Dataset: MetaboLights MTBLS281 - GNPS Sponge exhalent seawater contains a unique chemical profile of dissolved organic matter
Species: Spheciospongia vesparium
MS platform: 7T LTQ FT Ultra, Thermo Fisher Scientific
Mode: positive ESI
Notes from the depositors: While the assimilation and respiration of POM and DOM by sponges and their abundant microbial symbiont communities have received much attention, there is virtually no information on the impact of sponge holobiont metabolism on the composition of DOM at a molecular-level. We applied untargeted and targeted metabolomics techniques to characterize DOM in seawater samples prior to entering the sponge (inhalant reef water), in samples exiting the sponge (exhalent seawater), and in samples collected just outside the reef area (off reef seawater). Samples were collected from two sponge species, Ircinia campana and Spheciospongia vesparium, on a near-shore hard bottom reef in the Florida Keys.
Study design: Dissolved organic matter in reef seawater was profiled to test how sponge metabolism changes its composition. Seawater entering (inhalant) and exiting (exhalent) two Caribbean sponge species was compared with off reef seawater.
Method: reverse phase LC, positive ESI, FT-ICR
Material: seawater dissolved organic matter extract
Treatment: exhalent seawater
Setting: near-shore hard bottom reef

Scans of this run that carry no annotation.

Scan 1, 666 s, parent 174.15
97.951	123
114.001	72
115.963	89
138.057	56
156.101	999

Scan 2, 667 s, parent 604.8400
378.269	34
464.654	32
472.298	32
523.197	36
525.462	35
542.078	74
543.207	97
544.043	66
550.756	49
558.264	113
559.275	67
560.143	134
561.231	142
568.044	117
569.089	256
569.960	35
572.210	35
572.965	32
575.019	34
586.230	999
587.130	847
588.046	53
595.238	102

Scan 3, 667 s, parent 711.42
465.350	53
499.145	32
598.148	35
610.904	56
621.317	44
630.195	30
630.897	40
631.465	104
639.403	33
648.888	76
653.380	56
658.062	59
662.511	62
665.023	31
666.093	59
667.238	114
668.175	92
673.382	41
675.027	305
675.949	134
692.623	73
693.241	999
694.106	466
702.189	164

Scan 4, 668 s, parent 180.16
106.982	31
120.882	35
121.948	51
135.979	33
137.011	54
138.001	106
139.007	34
151.945	143
162.026	999
163.053	808
165.037	55
169.027	41

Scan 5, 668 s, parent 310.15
134.877	162
176.940	39
181.168	71
264.156	82
264.962	35
266.114	38
268.024	999
291.268	37
292.157	373

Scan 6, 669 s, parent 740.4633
485.117	38
679.361	36
703.707	31
705.361	36
722.290	265
723.244	999

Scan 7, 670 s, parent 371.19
298.063	603
325.168	33
326.128	999
335.039	44
343.147	293
352.290	110
353.028	207
354.143	95
362.176	239
362.689	96

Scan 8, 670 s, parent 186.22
73.940	116
126.033	61
126.991	38
128.088	54
130.099	999
138.042	32
144.006	157
167.952	324

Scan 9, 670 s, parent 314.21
158.106	60
174.091	56
185.975	31
190.243	44
198.242	38
200.181	77
201.203	131
251.050	43
254.066	56
255.289	31
256.109	41
268.156	159
269.066	34
270.157	49
272.102	92
278.093	109
278.929	42
286.094	106
287.221	33
296.119	999
297.027	223
299.000	38

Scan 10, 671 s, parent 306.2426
166.055	999
288.079	101
289.015	32

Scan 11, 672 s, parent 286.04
104.861	62
113.981	36
129.974	42
137.954	37
138.921	195
148.016	225
156.109	31
179.936	54
188.075	333
193.983	57
195.992	58
211.975	999
221.006	457
222.011	131
244.038	54
267.122	107
268.046	203
269.103	36

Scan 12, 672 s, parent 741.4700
308.958	33
661.359	37
679.515	43
697.241	63
698.341	51
705.257	104
706.142	63
723.152	518
724.205	999

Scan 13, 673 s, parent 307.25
124.003	31
166.074	999
167.185	189
288.208	36
289.139	115

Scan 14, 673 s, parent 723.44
223.118	38
308.979	53
357.923	43
384.868	47
559.261	51
625.285	57
635.181	37
641.254	64
643.201	74
644.295	43
662.305	52
663.232	80
664.247	50
673.884	65
679.309	304
684.124	47
685.661	50
687.041	193
687.919	131
691.073	82
692.210	66
693.809	44
696.349	86
700.788	107
705.214	999
706.196	150
706.909	42
714.572	107

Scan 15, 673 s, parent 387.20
272.212	31
290.285	31
308.151	544
326.148	873
333.105	41
341.163	74
342.107	38
343.183	46
351.151	230
359.245	86
369.194	999
370.135	69

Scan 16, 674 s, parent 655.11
248.072	62
260.180	61
277.278	58
321.097	999
338.064	691
439.382	43
527.242	83
575.172	47
577.129	40
590.589	48
592.006	195
592.921	98
594.457	76
595.235	42
608.993	272
610.003	635
611.358	72
618.281	139
619.165	254
620.087	46
621.166	79
623.182	52
624.301	61
627.095	667
636.337	897
637.196	916
638.052	904
646.217	122

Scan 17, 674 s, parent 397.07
121.015	32
127.062	30
140.932	194
170.942	233
186.806	61
223.025	61
233.168	42
235.049	66
251.092	54
252.197	67
268.975	999
298.822	221
335.008	55
337.187	111
338.224	70
351.043	161
352.133	35
353.166	39
360.171	34
361.199	93
365.077	55
369.004	31
378.269	273
379.157	608
380.078	62
388.101	46

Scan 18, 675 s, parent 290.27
83.027	37
95.007	42
96.997	89
123.147	32
160.957	33
210.203	50
214.060	55
216.043	43
217.124	59
227.033	57
230.141	68
231.015	51
234.073	58
244.018	157
245.127	72
246.029	102
247.137	51
248.131	63
254.146	52
254.928	49
258.087	73
272.111	999
273.058	293

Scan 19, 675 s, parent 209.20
100.021	43
126.997	999
149.012	33
163.072	31
167.147	66
181.052	54
190.965	211
191.997	46

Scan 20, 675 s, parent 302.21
145.077	42
147.158	69
157.049	52
171.085	55
173.068	87
174.097	54
197.223	119
199.201	72
200.159	46
214.142	49
215.088	44
225.096	104
228.230	44
229.156	53
239.148	64
242.227	57
243.137	79
249.152	53
256.128	229
257.078	195
258.128	117
259.106	77
265.972	53
267.186	150
270.085	66
274.151	86
284.079	999
285.033	379

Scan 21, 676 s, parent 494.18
210.095	35
235.063	37
278.294	44
332.377	44
348.167	274
349.184	31
366.252	854
367.334	52
414.233	32
422.076	117
428.240	34
432.126	52
433.256	38
434.127	33
448.076	43
449.265	46
449.926	40
450.442	97
451.706	31
457.489	53
458.343	124
459.079	84
475.224	164
476.129	999
477.024	209
485.146	35

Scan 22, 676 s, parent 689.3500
338.926	34
512.272	35
517.239	35
560.076	31
561.247	35
561.987	32
563.330	50
591.335	37
600.840	35
608.066	31
609.134	93
627.242	104
629.157	38
635.241	55
642.929	106
644.441	82
645.181	171
651.157	40
652.971	183
654.033	85
657.063	36
660.663	46
667.282	53
670.265	110
671.083	999
671.983	293
677.268	49
679.841	151

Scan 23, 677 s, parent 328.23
200.044	52
214.133	143
215.151	999
216.092	80
254.242	79
255.207	34
282.105	58
283.015	135
284.140	68
284.966	35
286.173	35
292.054	66
293.211	44
296.218	39
300.303	77
300.919	33
310.103	576
311.011	237

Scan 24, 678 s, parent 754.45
279.124	37
323.012	40
367.262	45
518.302	31
543.028	32
608.185	31
649.324	55
651.464	31
653.892	39
674.155	64
675.318	31
691.106	50
692.166	72
695.427	60
700.723	47
704.262	34
709.119	44
710.085	146
710.863	50
711.432	64
718.198	172
719.153	155
722.724	42
732.892	31
736.203	971
737.168	999
745.358	80
745.923	32

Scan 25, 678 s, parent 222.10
87.951	142
102.018	38
116.029	111
129.978	190
144.050	40
146.960	37
147.957	589
161.936	50
177.107	43
178.167	43
179.962	83
202.963	63
204.034	999
205.008	56

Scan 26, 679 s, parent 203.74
125.861	358
137.986	57
145.155	33
147.029	44
157.195	65
158.069	58
159.170	46
160.148	103
161.104	153
161.951	197
167.070	62
167.911	167
171.056	67
175.043	181
176.013	180
184.997	447
185.976	999
187.128	93
189.203	53

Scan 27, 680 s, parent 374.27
204.088	32
328.156	85
329.162	50
330.217	122
331.150	44
338.177	82
339.201	48
346.244	46
355.254	59
356.185	999
357.137	217

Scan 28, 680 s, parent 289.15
94.936	50
128.019	299
128.961	220
137.085	30
205.067	571
216.144	31
229.194	48
232.987	103
243.094	89
243.963	54
245.114	999
246.019	53
246.991	48
253.038	65
261.150	35
270.212	91
271.117	438
272.031	51

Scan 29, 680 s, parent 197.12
108.927	43
122.996	38
135.018	543
160.984	143
179.035	999

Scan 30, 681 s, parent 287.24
127.921	999
228.132	61
241.059	46
242.016	57
251.084	52
259.056	34
268.204	60
269.111	344
270.207	80

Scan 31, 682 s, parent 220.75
109.044	148
112.053	200
113.121	37
134.997	40
137.025	57
146.010	34
150.062	32
151.036	37
152.077	41
159.042	84
160.956	219
163.175	76
163.918	66
164.966	188
174.027	103
174.999	269
175.995	126
177.086	195
177.903	240
179.036	160
185.199	55
191.049	54
192.045	128
193.104	157
202.047	999
203.056	992
204.061	92
205.104	35

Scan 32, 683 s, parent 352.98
264.227	47
277.846	31
292.951	999
293.875	432
294.875	717
317.040	36
334.163	128
335.070	182

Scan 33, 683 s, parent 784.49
397.133	55
441.005	57
459.180	42
474.049	34
485.097	43
507.312	33
547.247	54
676.450	39
692.346	56
704.273	36
722.169	30
723.200	82
724.281	38
740.210	157
748.174	103
748.995	76
752.251	31
756.264	37
757.384	69
766.194	736
767.197	999
768.195	73
774.681	80
775.348	115
775.930	38

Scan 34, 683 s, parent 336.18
116.048	33
116.842	46
118.943	54
190.121	47
234.082	52
235.967	46
248.039	34
275.146	36
276.080	220
277.076	38
289.034	46
290.225	136
291.127	42
292.097	100
293.064	56
294.053	417
300.123	92
301.108	94
304.102	35
308.009	47
317.208	70
318.126	999
319.053	208

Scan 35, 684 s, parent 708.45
388.430	43
423.255	39
500.868	46
554.386	59
579.291	37
580.887	36
609.529	44
627.446	46
629.169	43
636.588	64
646.201	76
647.804	39
652.372	34
654.864	83
662.129	103
664.146	168
665.589	77
672.084	155
673.336	71
675.994	47
680.575	49
686.059	66
689.550	81
690.168	999
691.219	219
695.987	38
698.888	135
699.651	75

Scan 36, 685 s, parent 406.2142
216.141	879
242.141	33
243.054	55
244.067	33
308.210	78
326.186	40
334.270	37
352.187	87
358.156	65
360.132	68
361.222	31
362.165	63
370.147	139
376.193	98
388.177	999
389.178	81

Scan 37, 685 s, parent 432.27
171.157	33
174.122	62
186.029	46
189.018	59
214.052	61
292.123	78
310.054	137
322.266	40
328.154	435
329.196	58
340.241	215
341.205	36
352.313	49
354.321	43
366.241	116
368.234	143
370.014	37
378.279	228
379.248	50
386.166	99
388.110	82
396.290	999
397.214	248
401.072	38
413.343	51
414.152	919
415.177	329
423.104	47

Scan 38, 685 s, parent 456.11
188.050	193
225.169	50
242.187	65
243.156	55
244.194	128
260.192	684
261.059	36
293.236	52
311.113	53
312.178	107
314.168	316
328.146	388
329.207	67
393.025	76
396.116	56
409.225	51
410.099	70
411.177	109
412.110	136
419.393	124
420.227	106
420.981	102
425.093	37
437.202	567
438.191	999
439.161	241
446.651	45
447.216	41

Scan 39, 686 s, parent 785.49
346.151	55
507.285	33
508.097	38
585.093	32
621.139	69
636.281	38
657.224	64
661.880	76
668.504	35
679.459	77
680.153	50
696.035	45
705.225	40
723.496	55
724.148	102
729.393	38
731.078	75
740.720	54
741.281	270
742.222	57
744.266	78
749.127	153
750.029	52
753.084	141
755.144	61
766.691	117
767.198	948
768.247	999

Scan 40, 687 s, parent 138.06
96.003	999
96.945	524
108.003	57
108.934	282
110.043	561
111.090	163
119.939	813
120.974	175
123.075	102

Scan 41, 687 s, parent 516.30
349.244	50
388.351	42
454.159	32
470.121	56
472.192	109
472.980	34
479.959	72
481.014	113
497.401	41
498.207	640
499.173	999

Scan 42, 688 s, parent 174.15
97.998	120
113.989	54
115.996	87
138.136	49
156.051	999

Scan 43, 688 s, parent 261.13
154.952	999
156.031	95
173.010	592
215.045	42
217.008	170
218.035	47
218.977	288
229.055	343
242.171	68
243.064	206

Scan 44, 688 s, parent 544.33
195.175	96
239.059	49
305.097	187
349.232	167
377.223	44
383.886	36
385.237	101
398.126	86
416.196	67
464.159	75
471.519	41
473.117	44
483.104	36
483.984	53
490.153	37
498.337	128
499.190	357
500.278	142
501.234	98
508.358	233
509.049	126
513.120	39
525.227	70
526.125	999
527.068	493
528.145	40
535.196	72
535.872	100

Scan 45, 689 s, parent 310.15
134.878	119
176.943	38
186.233	42
250.141	52
268.050	999
292.112	119

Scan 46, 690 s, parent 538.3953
388.389	51
406.294	999
448.451	80
466.319	40
484.309	253
492.127	62
494.241	88
495.188	35
502.292	86
503.045	139
505.860	51
520.122	625
521.081	306
528.921	65

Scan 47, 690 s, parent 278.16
174.112	104
190.088	34
208.082	48
210.050	49
218.139	77
218.973	41
220.088	66
222.225	41
232.154	97
232.990	31
234.075	104
235.082	49
236.077	105
246.201	44
250.196	42
259.167	55
260.124	871
261.144	999

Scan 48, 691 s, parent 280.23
151.966	31
178.128	30
180.191	31
206.887	47
212.103	90
217.108	43
221.176	67
223.184	49
234.166	139
234.980	90
236.216	38
237.102	45
238.069	54
244.178	72
245.217	50
248.102	39
252.050	67
262.097	999
263.091	520

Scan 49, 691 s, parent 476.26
232.221	89
246.086	97
250.157	55
262.185	143
274.126	130
290.160	127
292.128	310
308.133	50
318.175	94
336.240	840
337.241	138
342.128	564
343.262	80
415.318	66
416.187	138
417.240	56
423.121	52
430.292	169
431.159	125
432.209	151
433.290	97
439.429	68
440.309	107
441.037	62
457.255	208
458.231	999
459.121	370
467.264	49

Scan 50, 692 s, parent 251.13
124.022	37
125.044	54
163.127	45
169.037	224
173.001	39
191.069	96
194.141	30
205.092	134
206.165	35
207.187	70
209.034	65
215.073	73
219.109	38
223.105	46
232.254	93
233.088	999
233.978	50

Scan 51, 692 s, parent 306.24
131.980	130
138.109	30
151.979	32
166.096	999
180.065	326
200.100	184
201.123	94
246.254	32
260.121	62
260.935	86
262.284	105
270.176	39
278.142	33
288.231	719
289.098	209
